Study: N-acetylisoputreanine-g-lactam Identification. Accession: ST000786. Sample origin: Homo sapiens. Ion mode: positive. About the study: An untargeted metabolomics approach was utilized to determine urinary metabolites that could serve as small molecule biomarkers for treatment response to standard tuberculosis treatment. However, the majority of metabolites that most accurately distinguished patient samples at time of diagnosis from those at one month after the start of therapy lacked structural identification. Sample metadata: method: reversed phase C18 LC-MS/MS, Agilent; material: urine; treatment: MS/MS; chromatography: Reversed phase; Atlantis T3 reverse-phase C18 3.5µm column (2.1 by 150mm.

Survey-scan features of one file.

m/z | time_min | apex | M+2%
183.060 | 29.27 | 3.9e3 | -
228.995 | 29.27 | 3.5e3 | -
185.132 | 29.29 | 6.5e3 | -
117.068 | 29.29 | 3.3e3 | -
145.049 | 29.29 | 3.1e3 | -
212.969 | 29.32 | 4.5e3 | -
100.419 | 29.33 | 3.1e3 | -
159.065 | 29.35 | 3.8e3 | -
189.052 | 29.35 | 3.6e3 | -
102.109 | 29.47 | 4.8e3 | -
102.112 | 29.48 | 5.6e3 | -
183.060 | 29.51 | 4.3e3 | -
100.396 | 29.52 | 3.4e3 | -
159.066 | 29.56 | 3.9e3 | -
117.070 | 29.58 | 3.7e3 | -
144.103 | 29.58 | 3.5e3 | -
152.104 | 29.61 | 3.5e3 | -
128.106 | 29.71 | 5.9e3 | -
183.059 | 29.73 | 4.0e3 | -
100.395 | 29.77 | 3.5e3 | -
212.967 | 29.81 | 3.8e3 | -
183.057 | 29.92 | 4.2e3 | -
100.418 | 29.93 | 3.2e3 | -
201.161 | 30.02 | 3.1e3 | -
212.969 | 30.03 | 3.9e3 | -
100.396 | 30.06 | 3.3e3 | -
117.074 | 30.12 | 3.2e3 | -
116.109 | 30.15 | 4.4e3 | -
100.351 | 30.17 | 4.4e3 | -
136.055 | 30.27 | 3.5e3 | -
100.397 | 30.28 | 3.8e3 | -
191.130 | 30.29 | 1.9e4 | -
73.030 | 30.29 | 5.4e3 | -
222.994 | 30.33 | 3.1e3 | -
183.059 | 30.38 | 4.5e3 | -
100.397 | 30.46 | 3.8e3 | -
189.053 | 30.47 | 3.3e3 | -
180.071 | 30.50 | 6.8e3 | -
145.048 | 30.53 | 3.1e3 | -
189.055 | 30.54 | 3.1e3 | -
117.073 | 30.57 | 3.8e3 | -
144.103 | 30.57 | 3.5e3 | -
128.104 | 30.61 | 5.4e3 | -
100.418 | 30.65 | 3.3e3 | -
100.353 | 30.68 | 4.4e3 | -
100.350 | 30.80 | 4.6e3 | -
136.053 | 30.84 | 3.5e3 | -
195.124 | 30.92 | 3.2e3 | -
102.052 | 30.93 | 3.1e3 | -
152.103 | 30.97 | 3.6e3 | -
136.055 | 30.99 | 3.2e3 | -
116.109 | 31.02 | 4.2e3 | -
163.045 | 31.06 | 3.2e3 | -
100.417 | 31.07 | 3.5e3 | -
61.168 | 31.08 | 5.6e3 | -
100.260 | 31.11 | 1.3e4 | -
183.059 | 31.18 | 5.2e3 | -
102.112 | 31.26 | 7.1e3 | -
117.072 | 31.26 | 3.5e3 | -
152.106 | 31.28 | 3.3e3 | -
212.970 | 31.29 | 4.1e3 | -
201.160 | 31.32 | 3.4e3 | -
176.994 | 31.33 | 3.6e3 | -
144.105 | 31.33 | 3.2e3 | -
117.074 | 31.38 | 3.5e3 | -
201.161 | 31.48 | 3.3e3 | -
128.105 | 31.49 | 6.2e3 | -
159.066 | 31.53 | 4.0e3 | -
100.419 | 31.55 | 3.5e3 | -
189.052 | 31.67 | 3.4e3 | -
183.063 | 31.70 | 4.7e3 | -
136.054 | 31.77 | 4.1e3 | -
100.420 | 31.82 | 3.7e3 | -
117.073 | 31.83 | 4.4e3 | -
100.443 | 31.83 | 3.3e3 | -
100.444 | 32.00 | 3.2e3 | -
117.071 | 32.05 | 3.6e3 | -
144.104 | 32.05 | 3.4e3 | -
239.141 | 32.09 | 5.2e3 | -
100.418 | 32.09 | 3.7e3 | -
163.074 | 32.10 | 5.5e3 | -
212.970 | 32.11 | 3.6e3 | -
100.260 | 32.24 | 1.4e4 | -
261.114 | 32.29 | 1.6e4 | -
239.136 | 32.29 | 1.0e4 | -
163.076 | 32.30 | 6.7e3 | -
115.081 | 32.31 | 5.6e3 | -
338.240 | 32.31 | 3.5e3 | -
115.078 | 32.35 | 6.2e3 | -
117.081 | 32.36 | 3.7e3 | -
189.052 | 32.37 | 3.8e3 | -
136.054 | 32.39 | 3.6e3 | -
183.060 | 32.40 | 4.4e3 | -
144.103 | 32.40 | 3.7e3 | -
117.079 | 32.42 | 3.9e3 | -
212.970 | 32.43 | 3.6e3 | -
116.109 | 32.53 | 5.1e3 | -
115.109 | 32.55 | 1.3e4 | -
191.167 | 32.56 | 4.1e4 | -
59.050 | 32.56 | 2.1e4 | -
